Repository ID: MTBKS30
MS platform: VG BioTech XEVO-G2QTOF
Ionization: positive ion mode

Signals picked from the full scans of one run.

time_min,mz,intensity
14.27,156.970,1.2e2
14.29,114.969,1.2e2
14.29,184.983,2.7e2
14.30,107.948,2.4e2
14.30,142.965,1.6e2
14.30,142.959,2.8e2
14.30,182.959,1.6e2
14.30,275.890,1.5e2
14.30,187.959,1.2e2
14.30,100.932,1.2e2
14.31,139.960,1.9e2
14.31,169.974,1.2e2
14.31,153.125,1.2e2
14.31,145.956,1.5e2
14.33,154.967,2.1e2
14.33,145.953,1.7e2
14.33,182.962,1.4e2
14.36,96.960,1.8e2
14.36,164.946,1.5e2
14.37,171.994,1.2e2
14.37,186.983,1.1e2
14.38,136.949,2.0e2
14.38,89.937,1.4e2
14.38,154.962,1.3e2
14.39,142.957,2.3e2
14.39,142.961,2.9e2
14.39,146.940,1.8e2
14.40,241.882,2.0e2
14.40,131.966,1.6e2
14.40,153.129,1.4e2
14.41,107.950,2.5e2
14.41,187.963,1.6e2
14.41,223.065,1.2e2
14.41,140.994,1.2e2
14.43,139.963,3.0e2
14.43,258.882,1.2e2
14.44,117.940,1.3e2
14.44,145.949,1.3e2
14.45,184.984,2.3e2
14.45,263.867,1.3e2
14.45,96.962,2.9e2
14.45,161.971,1.1e2
14.46,147.930,1.3e2
14.46,156.960,1.9e2
14.47,159.963,3.6e2
14.47,164.942,2.0e2
14.47,154.968,1.2e2
14.48,146.933,1.1e2
14.48,131.969,1.4e2
14.51,184.988,1.9e2
14.52,186.983,1.1e2
14.52,163.965,1.1e2
14.53,145.954,2.0e2
14.54,118.945,3.6e2
14.55,131.971,1.4e2
14.55,142.966,1.2e2
14.56,154.967,1.6e2
14.56,146.932,1.2e2
14.58,164.947,1.4e2
14.58,149.929,1.7e2
14.59,142.961,2.9e2
14.59,145.949,1.7e2
14.60,97.968,2.2e2
14.60,128.970,1.3e2
14.61,171.995,1.2e2
14.61,159.964,3.5e2
14.61,223.063,1.4e2
14.62,156.967,1.9e2
14.62,158.002,1.8e2
14.62,136.954,1.5e2
14.62,154.965,1.5e2
14.62,187.961,1.4e2
14.63,89.940,1.7e2
14.63,137.961,1.3e2
14.66,169.978,1.8e2
14.66,184.988,2.0e2
14.66,156.962,1.5e2
14.66,182.958,1.4e2
14.68,146.937,1.7e2
14.69,258.885,1.4e2
14.70,142.967,2.2e2
14.70,107.948,1.8e2
14.71,171.991,1.4e2
14.72,96.959,3.0e2
14.72,163.965,1.3e2
14.74,161.969,2.0e2
14.75,145.953,2.0e2
14.75,241.885,1.3e2
14.76,136.952,1.6e2
14.76,184.984,1.4e2
14.77,159.964,3.6e2
14.77,169.978,1.3e2
14.78,139.961,2.2e2
14.78,161.966,1.8e2
14.78,96.963,1.2e2
14.82,182.962,1.7e2
14.82,187.963,1.3e2
14.83,171.150,1.2e2
14.84,145.932,1.9e2
14.86,96.961,1.2e2
14.87,171.992,1.7e2
14.87,149.932,1.4e2
14.87,153.131,1.1e2
14.87,131.971,1.2e2
14.88,182.962,1.7e2
14.88,107.947,1.5e2
14.89,187.966,1.2e2
14.90,182.984,3.7e2
14.90,146.935,1.8e2
14.90,184.990,1.4e2
14.93,169.977,1.6e2
14.94,147.932,1.4e2
14.97,145.957,1.5e2
14.97,171.995,1.2e2
14.97,171.984,1.3e2
